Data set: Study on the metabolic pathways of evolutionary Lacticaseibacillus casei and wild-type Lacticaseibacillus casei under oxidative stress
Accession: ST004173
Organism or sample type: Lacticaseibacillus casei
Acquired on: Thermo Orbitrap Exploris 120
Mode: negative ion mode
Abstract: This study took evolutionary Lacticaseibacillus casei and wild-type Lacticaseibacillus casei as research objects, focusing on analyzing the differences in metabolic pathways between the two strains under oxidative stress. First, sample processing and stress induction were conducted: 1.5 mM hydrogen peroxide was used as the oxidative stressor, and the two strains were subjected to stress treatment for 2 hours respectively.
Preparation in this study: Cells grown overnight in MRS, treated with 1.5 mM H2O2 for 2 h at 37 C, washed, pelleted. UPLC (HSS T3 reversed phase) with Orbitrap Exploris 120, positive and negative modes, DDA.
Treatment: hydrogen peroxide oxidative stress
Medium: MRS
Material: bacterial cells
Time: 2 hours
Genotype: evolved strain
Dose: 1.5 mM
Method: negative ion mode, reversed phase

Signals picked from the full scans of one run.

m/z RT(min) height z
121.0296 3.72 3.0e6 -
797.3951 3.72 2.1e6 1
637.2272 3.72 1.1e6 1
189.0770 3.72 1.0e6 -
763.4706 3.72 7.1e5 1
298.1299 3.72 5.9e5 -
316.1669 3.72 5.1e5 -
258.1096 3.72 4.5e5 -
376.2245 3.72 1.1e6 1
392.2322 3.72 6.8e5 -
565.2996 3.72 5.7e5 -
477.2356 3.72 5.5e5 -
261.0882 3.72 5.4e5 -
976.5488 3.72 5.1e5 1
372.1565 3.72 3.4e6 1
195.0776 3.72 1.0e6 -
130.0510 3.72 9.5e5 -
356.2555 3.72 9.3e5 1
483.2462 3.72 7.3e5 -
243.0988 3.72 6.7e5 -
971.5291 3.72 6.6e5 1
685.3187 3.73 3.2e6 2
84.0444 3.73 1.4e6 -
488.2629 3.73 1.2e6 -
390.1671 3.73 1.1e6 1
792.3715 3.73 7.5e5 1
84.1559 3.73 5.6e5 -
767.4290 3.73 2.8e6 1
455.2514 3.73 2.2e6 1
641.2920 3.73 1.6e6 2
585.3047 3.73 1.4e6 1
491.2292 3.73 8.9e5 1
625.3363 3.74 3.0e6 1
575.2713 3.74 1.3e6 2
443.1943 3.74 6.2e5 1
206.0823 3.74 5.4e5 1
812.4427 3.74 3.1e6 1
91.0037 3.74 1.6e6 -
841.4220 3.74 1.4e6 1
257.1145 3.74 1.1e6 1
201.0882 3.74 1.0e6 1
173.0821 3.74 9.2e5 -
326.1723 3.74 6.6e5 1
350.1491 3.74 6.0e5 -
443.1577 3.74 5.5e5 1
685.3675 3.74 5.3e5 1
690.3362 3.75 1.9e6 1
314.1723 3.75 1.3e6 1
243.1715 3.75 9.4e5 -
469.2308 3.75 5.9e5 -
362.9502 3.75 4.8e5 -
364.9471 3.75 4.7e5 -
378.1611 3.75 1.3e6 1
733.3885 3.75 4.8e5 1
811.4554 3.76 2.8e6 -
101.0244 3.76 1.6e6 -
674.2801 3.76 4.9e5 1
885.4476 3.76 1.0e6 1
801.4270 3.76 9.0e5 1
395.1820 3.76 4.6e5 -
385.1406 3.77 1.6e6 -
301.1407 3.77 7.6e5 -
581.2946 3.77 7.1e5 -
264.0879 3.77 3.6e6 1
620.3097 3.77 1.9e6 1
356.9021 3.77 1.5e6 1
117.0194 3.77 1.1e6 -
560.2697 3.77 9.5e5 1
246.0774 3.77 6.2e5 1
183.0664 3.77 5.4e5 -
404.1832 3.77 5.1e5 -
761.4221 3.77 4.9e5 1
209.0820 3.77 4.7e5 -
651.3255 3.78 1.3e6 1
611.3048 3.78 9.3e5 -
680.3272 3.78 9.1e5 1
723.3317 3.78 6.0e5 1
602.3316 3.78 5.5e5 1
855.4818 3.78 2.5e6 1
471.2624 3.78 9.2e5 1
405.2245 3.78 5.9e5 1
929.4739 3.78 5.0e5 1
431.1942 3.78 4.8e5 -
845.4535 3.78 4.5e5 1
187.0072 3.79 3.5e6 1
236.0930 3.79 1.1e6 1
329.1356 3.79 7.3e5 -
217.1082 3.79 7.1e5 -
777.4139 3.79 6.0e5 1
793.4111 3.79 2.0e6 1
186.0773 3.79 1.0e6 1
407.2038 3.79 7.1e5 -
468.2466 3.79 6.0e5 -
564.2599 3.79 4.6e5 1
101.0244 3.80 1.6e6 -
328.1880 3.80 7.8e5 1
560.2365 3.80 7.3e5 1
389.1932 3.80 6.6e5 1
498.2574 3.80 5.8e5 1
575.2475 3.80 4.7e5 1
208.0616 3.80 2.6e6 1
899.5078 3.80 1.9e6 1
632.2397 3.80 1.1e6 1
437.2407 3.80 8.9e5 1
213.0882 3.80 5.4e5 -
983.5288 3.80 2.6e6 1
617.2584 3.80 6.6e5 1
257.1508 3.81 2.5e6 1
101.0244 3.81 1.5e6 -
572.2732 3.81 1.2e6 1
91.0480 3.81 9.0e5 -
293.1275 3.81 5.5e5 -
488.2153 3.82 1.1e6 1
461.2027 3.82 6.7e5 1
560.7677 3.82 5.6e5 -
411.2250 3.82 1.4e6 1
943.5337 3.82 1.3e6 1
366.9238 3.82 1.1e6 1
228.0879 3.82 1.1e6 -
244.1192 3.82 8.0e5 1
865.4664 3.83 7.5e5 1
294.9109 3.83 5.9e5 -
235.0726 3.83 5.1e5 1
894.5098 3.83 5.1e5 1
849.4733 3.84 5.9e5 1
455.2154 3.84 5.2e5 -
216.0879 3.84 4.6e5 -
231.0776 3.84 3.2e6 1
987.5596 3.84 6.6e5 1
802.3061 3.84 6.5e5 1
475.2346 3.84 5.2e5 1
289.9208 3.85 3.5e6 1
374.1722 3.85 1.0e6 1
410.1489 3.85 7.2e5 1
439.2564 3.85 7.2e5 1
909.4921 3.85 6.0e5 1
147.0452 3.85 5.7e5 -
425.2406 3.85 5.5e5 1
233.0433 3.85 5.2e5 -
162.8392 3.85 1.8e6 -
289.1196 3.85 7.1e5 -
397.2095 3.85 5.9e5 1
788.3993 3.85 5.1e5 1
228.1242 3.85 4.6e5 -
327.8944 3.85 4.5e5 -
160.8421 3.86 2.1e6 -
538.3614 3.86 8.2e5 1
164.8362 3.86 6.4e5 -
396.9345 3.86 6.2e5 1
690.3838 3.86 5.2e5 1
271.1665 3.86 2.3e6 1
171.0664 3.87 1.3e6 1
307.1432 3.87 7.7e5 1
174.0562 3.87 6.0e5 -
293.1275 3.87 5.6e5 -
517.2308 3.87 4.5e5 1
91.0037 3.87 1.7e6 -
892.4317 3.87 7.5e5 1
245.0933 3.88 1.2e6 1
587.3303 3.88 1.1e6 1
665.3411 3.88 5.6e5 1
117.0194 3.88 1.1e6 -
193.8157 3.88 6.9e5 -
231.1239 3.88 6.3e5 1
273.1094 3.88 1.1e6 1
101.0244 3.89 1.6e6 -
241.1083 3.89 9.8e5 1
164.0354 3.89 8.2e5 -
454.2311 3.89 4.7e5 -
271.1301 3.89 6.2e5 -
483.2465 3.90 1.5e6 1
503.2151 3.90 5.6e5 -
262.0722 3.90 5.0e5 -
204.0667 3.90 2.6e6 1
431.1938 3.90 5.6e5 1
201.0882 3.91 9.0e5 -
639.3147 3.91 7.0e5 1
273.1457 3.91 5.9e5 1
342.1095 3.92 6.3e5 1
718.3676 3.92 8.8e5 1
471.2259 3.92 5.6e5 1
101.0244 3.93 1.5e6 -
439.2076 3.93 1.1e6 1
706.3313 3.93 6.7e5 1
823.9450 3.93 4.7e5 2
186.1137 3.94 1.6e6 1
101.0244 3.94 1.5e6 -
244.0828 3.94 1.1e6 1
508.2781 3.95 2.2e6 1
467.2138 3.95 7.3e5 1
637.2271 3.95 5.2e5 1
354.2034 3.95 3.6e6 1
390.1803 3.95 2.4e6 1
75.0088 3.96 3.7e6 -
117.0194 3.96 1.1e6 -
536.3094 3.96 9.6e5 1
451.2565 3.96 7.3e5 -
737.3856 3.96 4.5e5 1
340.1879 3.97 1.1e6 1
258.0985 3.97 1.7e6 -
